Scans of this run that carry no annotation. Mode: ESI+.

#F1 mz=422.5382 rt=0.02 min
82.9790	0.07
100.9899	0.10
112.9892	0.29
130.9998	1.00
149.0097	0.58
167.0222	0.09
331.9514	0.07
373.9614	0.07
393.9714	0.15
415.9677	0.06

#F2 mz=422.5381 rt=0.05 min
98.9730	0.15
112.9888	0.16
131.0003	1.00
132.0030	0.08
149.0101	0.45
167.0229	0.11
289.9435	0.07
331.9560	0.08
393.9679	0.17
413.9808	0.08

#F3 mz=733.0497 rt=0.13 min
115.0360	0.11
131.0011	0.15
149.0108	0.04
377.0169	0.11
602.0223	0.04
622.0258	0.26
623.0320	0.05
644.0114	1.00
645.0197	0.11

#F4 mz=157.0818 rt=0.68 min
75.0088	0.71
82.9789	0.66
84.0145	0.98
90.0130	0.16
93.0184	1.00
100.9906	0.16
103.0233	0.18
112.0264	0.83
112.9893	0.50
131.0003	0.48

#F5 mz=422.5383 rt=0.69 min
130.9998	0.98
149.0095	0.49
161.1048	0.85
173.1058	1.00
187.0848	0.54
275.1380	0.41
288.1426	0.26
333.1736	0.29
346.1856	0.45
420.1764	0.34

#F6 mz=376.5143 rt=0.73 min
161.1039	0.07
173.1056	0.13
187.0851	1.00
188.0863	0.14
213.1005	0.06
215.1167	0.07
225.1003	0.05
229.0959	0.05
285.1196	0.05
359.1506	0.05

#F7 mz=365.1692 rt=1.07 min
173.1033	0.12
199.0833	0.06
201.1011	0.11
212.0913	0.06
217.0969	0.07
271.1035	1.00
272.1060	0.19
273.1205	0.15
291.1323	0.07
365.1685	0.28

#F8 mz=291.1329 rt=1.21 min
121.0737	0.03
130.0625	0.07
144.0792	0.04
156.0660	0.17
161.1048	0.04
171.0897	1.00
172.0934	0.12
173.1015	0.03
217.0950	0.11
291.1332	0.03

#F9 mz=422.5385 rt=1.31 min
98.9746	0.08
106.0272	0.11
112.9889	0.25
131.0002	1.00
149.0094	0.45
167.0223	0.07
261.1214	0.16
377.0161	0.08
393.9674	0.10
415.9727	0.09

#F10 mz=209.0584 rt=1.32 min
78.0319	0.19
86.9999	0.19
105.0109	0.43
106.0269	1.00
115.0350	0.35
117.0117	0.33
123.0214	0.51
134.0575	0.13
135.0211	0.53
148.0739	0.57

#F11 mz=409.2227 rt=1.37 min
106.0281	0.24
130.0617	0.22
145.0863	0.14
161.1053	1.00
162.1101	0.15
172.0745	0.16
173.1045	0.18
360.1720	0.15
378.1777	0.13
409.2226	0.87

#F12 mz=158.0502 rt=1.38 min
56.9664	0.18
75.0086	0.55
82.9790	0.69
84.0143	1.00
93.0188	0.99
103.0217	0.20
112.0261	0.75
112.9893	0.50
130.9992	0.58
149.0098	0.26

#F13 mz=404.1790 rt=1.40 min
106.0275	0.07
130.0618	0.03
161.1050	0.12
173.1038	0.11
178.9633	0.03
199.0841	0.06
268.1183	0.03
285.1223	0.04
330.1410	0.03
404.1780	1.00

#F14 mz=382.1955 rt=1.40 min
100.0735	0.09
106.0263	0.77
137.0710	0.07
149.0694	1.00
150.0738	0.12
161.1065	0.11
185.0740	0.10
191.0793	0.66
199.1210	0.32
320.1405	0.11

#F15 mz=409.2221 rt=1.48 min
106.0267	0.08
149.0698	0.13
161.1061	0.21
163.1213	0.14
172.0986	0.07
215.1176	0.10
261.1197	1.00
262.1236	0.24
304.1425	0.36
409.2198	0.18

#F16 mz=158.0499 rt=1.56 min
66.0035	0.27
75.0091	0.64
82.9796	0.55
84.0134	0.89
90.0123	0.19
93.0195	1.00
112.0258	0.81
112.9899	0.52
130.9998	0.75
149.0102	0.22

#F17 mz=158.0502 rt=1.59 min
66.0037	0.27
75.0089	0.64
82.9787	0.81
84.0142	1.00
93.0185	0.97
99.0185	0.30
112.0255	0.89
112.9885	0.40
130.9999	0.74
149.0101	0.27

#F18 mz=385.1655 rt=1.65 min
106.0285	0.15
130.0623	0.06
149.0697	0.09
205.0953	0.17
206.0997	0.05
218.9386	0.06
263.1373	0.05
279.1334	0.11
306.0863	0.07
385.1660	1.00

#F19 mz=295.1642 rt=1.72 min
78.0323	0.11
106.0277	1.00
121.0739	0.21
132.8997	0.19
137.0684	0.66
161.1062	0.10
176.0726	0.17
202.0348	0.10
219.1102	0.10
293.1496	0.24

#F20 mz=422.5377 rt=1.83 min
98.9756	0.06
112.9869	0.11
130.9994	1.00
149.0103	0.46
157.0736	0.05
167.0207	0.05
331.9521	0.08
377.0174	0.06
393.9675	0.08
415.9677	0.06

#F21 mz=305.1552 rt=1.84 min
106.0259	0.05
117.0102	0.03
130.9999	0.09
149.0101	0.04
171.0505	0.05
183.0900	0.05
201.0980	0.03
209.0588	0.12
214.1039	0.04
305.1546	1.00

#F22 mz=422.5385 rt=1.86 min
98.9736	0.06
112.9886	0.13
130.9997	1.00
149.0098	0.40
167.0201	0.06
173.1036	0.06
373.9705	0.06
393.9741	0.07
413.9758	0.07
415.9724	0.05

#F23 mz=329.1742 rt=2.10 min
130.0601	0.06
131.0007	0.06
156.0688	0.04
163.9736	0.04
171.0895	0.29
177.9902	0.06
288.1472	0.04
298.1286	0.12
313.1417	0.04
329.1744	1.00

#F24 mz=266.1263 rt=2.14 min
106.0289	0.13
130.9997	0.88
145.0716	0.10
149.0096	0.54
157.0761	0.08
159.0891	0.11
167.0191	0.09
177.0047	0.41
250.0983	0.14
266.1268	1.00

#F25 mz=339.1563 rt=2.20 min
106.0276	0.09
130.9988	0.71
148.0723	0.11
149.0112	0.38
151.0057	1.00
161.1061	0.14
169.0151	0.26
205.0962	0.35
263.0014	0.09
337.1726	0.11

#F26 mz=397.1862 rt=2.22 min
106.0272	0.39
114.0527	0.09
138.0891	0.25
148.0732	0.24
186.0895	0.13
213.0994	0.09
243.1109	0.52
261.1219	1.00
262.1241	0.15
366.1443	0.09

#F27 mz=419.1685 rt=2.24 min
112.9895	0.10
130.9995	0.39
149.0096	0.15
261.1221	0.14
283.1050	0.34
284.1049	0.07
343.1204	0.08
358.1371	0.05
373.1624	0.05
419.1683	1.00

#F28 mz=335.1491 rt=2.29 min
106.0270	0.09
130.9997	0.01
151.0056	0.01
171.0901	0.01
172.0743	0.02
199.0849	1.00
200.0880	0.13
292.1060	0.12
293.1101	0.02
335.1483	0.05

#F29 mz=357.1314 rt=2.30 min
106.0255	0.10
132.0781	0.07
149.0096	0.06
171.0917	0.09
173.1039	0.07
185.1074	0.08
198.1145	0.13
340.1769	0.06
355.1909	1.00
357.1305	0.27

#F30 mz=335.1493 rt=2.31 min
106.0266	0.10
130.9992	0.04
149.0098	0.02
151.0062	0.03
172.0734	0.03
199.0849	1.00
200.0879	0.14
292.1068	0.11
293.1099	0.02
335.1495	0.05

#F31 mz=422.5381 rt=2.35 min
82.9795	0.09
98.9740	0.10
106.0271	0.13
112.9895	0.19
130.9995	1.00
149.0089	0.45
161.1070	0.09
173.1087	0.06
331.9550	0.08
393.9678	0.09

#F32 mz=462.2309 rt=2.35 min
173.1052	0.02
240.1160	0.01
312.1409	0.06
313.1469	0.01
370.1825	0.30
371.1869	0.07
386.1761	0.02
459.2016	0.01
460.1935	0.01
462.2306	1.00

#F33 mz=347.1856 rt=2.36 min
106.0254	0.04
131.0002	0.04
156.1001	1.00
157.1049	0.09
159.0900	0.04
212.1265	0.06
230.1369	0.31
255.1109	0.04
288.1472	0.11
316.1398	0.04

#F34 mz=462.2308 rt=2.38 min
161.1052	0.02
173.1051	0.02
312.1400	0.12
313.1420	0.01
370.1825	0.32
371.1864	0.07
386.1743	0.02
459.1999	0.03
460.2022	0.01
462.2305	1.00

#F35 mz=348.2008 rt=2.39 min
106.0264	0.05
112.0758	0.06
156.1003	1.00
157.1029	0.11
159.0885	0.05
185.1044	0.05
212.1288	0.05
215.0802	0.08
230.1370	0.28
288.1474	0.05

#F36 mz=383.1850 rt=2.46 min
106.0269	0.25
130.0625	0.23
148.0749	0.14
161.1056	0.60
162.1082	0.13
173.1023	0.15
199.0836	0.11
306.1253	0.14
381.1739	0.13
383.1851	1.00

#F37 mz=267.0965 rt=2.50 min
106.0282	0.12
112.9894	0.12
130.0614	0.11
130.9995	1.00
147.0530	0.10
149.0107	0.54
161.1066	0.12
175.0475	0.20
177.0052	0.50
195.0168	0.12

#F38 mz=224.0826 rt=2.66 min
125.0132	1.00
127.0096	0.25
129.0677	0.08
151.0289	0.10
153.0664	0.10
154.0750	0.09
163.0284	0.07
165.0085	0.06
179.0597	0.07
207.0554	0.07

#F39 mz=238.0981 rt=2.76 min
125.0136	1.00
127.0102	0.30
151.0285	0.07
152.0236	0.08
154.0743	0.06
163.0284	0.13
165.0114	0.06
179.0603	0.10
207.0558	0.06
220.0885	0.08

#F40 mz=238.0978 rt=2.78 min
125.0134	1.00
126.0172	0.06
127.0102	0.23
151.0283	0.07
152.0237	0.07
153.0671	0.05
154.0732	0.06
163.0283	0.12
165.0093	0.07
179.0597	0.13

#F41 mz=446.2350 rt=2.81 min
106.0265	0.02
173.1055	0.02
296.1433	0.05
312.1426	0.04
354.1879	0.20
355.1892	0.04
370.1824	0.17
371.1862	0.03
444.2134	0.01
446.2352	1.00

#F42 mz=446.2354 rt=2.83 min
296.1475	0.09
297.1491	0.02
308.1447	0.04
312.1400	0.07
354.1870	0.16
355.1920	0.04
370.1823	0.16
371.1860	0.03
444.2097	0.04
446.2357	1.00

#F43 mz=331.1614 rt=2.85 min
106.0268	0.11
112.0725	0.06
156.1000	1.00
157.1039	0.06
161.1040	0.06
171.0905	0.09
212.1247	0.07
214.1407	0.09
329.1750	0.13
331.1607	0.08

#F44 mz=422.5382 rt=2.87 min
98.9746	0.09
106.0265	0.17
112.9889	0.14
130.9997	1.00
149.0102	0.46
156.1012	0.11
168.0999	0.48
185.0679	0.10
199.0857	0.07
393.9706	0.11

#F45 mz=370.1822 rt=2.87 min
106.0263	0.18
148.0747	0.06
161.1034	0.06
171.0887	0.09
173.1074	0.05
189.0619	0.04
211.1222	0.04
312.1429	0.19
340.1437	0.04
370.1825	1.00

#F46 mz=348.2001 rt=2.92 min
106.0276	0.08
112.0734	0.05
138.0889	0.05
156.1002	1.00
157.1026	0.10
211.0848	0.57
212.0869	0.08
212.1278	0.03
230.1365	0.28
231.1399	0.05

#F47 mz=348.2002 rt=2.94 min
106.0272	0.05
112.0731	0.05
130.9996	0.04
138.0881	0.03
156.1000	1.00
157.1019	0.07
173.1072	0.03
211.0850	0.19
212.1276	0.05
230.1365	0.27

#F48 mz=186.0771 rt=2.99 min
105.0441	0.11
112.0268	0.10
117.0538	0.08
130.0610	0.16
133.0730	0.07
144.0661	0.12
157.0734	1.00
158.0793	0.15
159.0890	0.13
169.0733	0.07

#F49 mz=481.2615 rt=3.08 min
106.0263	0.05
147.0909	0.03
159.0905	0.05
161.0708	0.03
161.1042	0.06
173.1065	0.05
267.1111	0.03
321.1162	0.03
479.1863	0.03
481.2610	1.00

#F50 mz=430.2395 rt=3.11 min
106.0268	0.10
151.0041	0.09
161.1046	0.08
173.1029	0.10
296.1490	0.14
337.1197	0.12
354.1879	0.58
355.1286	0.14
355.1894	0.13
430.2404	1.00

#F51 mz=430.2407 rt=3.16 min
106.0274	0.02
161.1070	0.02
173.1065	0.03
185.0681	0.02
199.0855	0.01
296.1436	0.13
297.1502	0.02
354.1875	0.37
355.1928	0.06
430.2407	1.00

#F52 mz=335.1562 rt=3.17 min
131.0004	1.00
149.0095	0.47
151.0061	0.88
156.1004	0.33
157.1025	0.27
169.0167	0.25
244.9948	0.14
257.0873	0.13
263.0014	0.17
335.1566	0.35

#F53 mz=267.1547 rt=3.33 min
98.9748	0.05
106.0274	0.06
106.0642	0.04
112.9891	0.19
131.0002	1.00
149.0096	0.47
167.0218	0.13
177.0048	0.28
195.0127	0.06
267.1562	0.12

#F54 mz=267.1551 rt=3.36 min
106.0255	0.11
112.9892	0.18
131.0000	1.00
132.0030	0.08
149.0098	0.58
167.0198	0.11
177.0047	0.48
195.0157	0.07
249.1447	0.09
267.1557	0.86

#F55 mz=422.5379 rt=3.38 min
58.9611	0.06
98.9727	0.12
106.0276	0.07
112.9893	0.15
130.9999	1.00
149.0094	0.43
167.0207	0.11
331.9529	0.09
393.9684	0.06
415.9730	0.06

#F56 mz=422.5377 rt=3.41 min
98.9740	0.13
112.9896	0.17
130.9995	1.00
149.0105	0.56
167.0224	0.08
288.9818	0.07
351.9573	0.10
393.9688	0.11
413.9774	0.08
415.9718	0.08

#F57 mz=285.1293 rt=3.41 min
114.0889	0.06
130.9996	0.12
149.0099	0.07
167.0195	0.02
185.0629	0.01
193.9944	0.03
211.0821	0.02
225.1001	0.01
229.0938	0.03
285.1298	1.00

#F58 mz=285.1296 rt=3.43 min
106.0252	0.01
114.0879	0.04
130.9997	0.12
144.0788	0.03
149.0099	0.07
161.1044	0.02
164.9810	0.01
193.9960	0.03
212.0059	0.01
285.1292	1.00

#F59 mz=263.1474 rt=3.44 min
98.9741	0.05
112.9894	0.05
113.0582	1.00
114.0610	0.05
130.9993	0.43
134.9954	0.05
149.0106	0.23
168.9740	0.07
236.0659	0.06
261.1281	0.05

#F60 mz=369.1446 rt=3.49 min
130.9991	0.11
137.0672	0.07
171.0885	0.06
199.0872	0.05
275.1208	0.06
279.1139	0.08
295.1068	1.00
296.1106	0.11
328.0919	0.05
369.1436	0.66

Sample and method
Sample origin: Mus musculus
Acquired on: maXis
Preparation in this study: Standard methanol extraction; Bruker maXis Impact, C18 reversed-phase UHPLC, positive-mode LC-MS/MS, 12 min gradient, 5 uL injection.
Study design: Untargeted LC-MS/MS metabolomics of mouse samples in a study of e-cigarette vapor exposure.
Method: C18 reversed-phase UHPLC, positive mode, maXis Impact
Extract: methanol
Dataset: SEED - - E-cig
Tags: E-cig vapor, mouse, untargeted, metabolome
MassIVE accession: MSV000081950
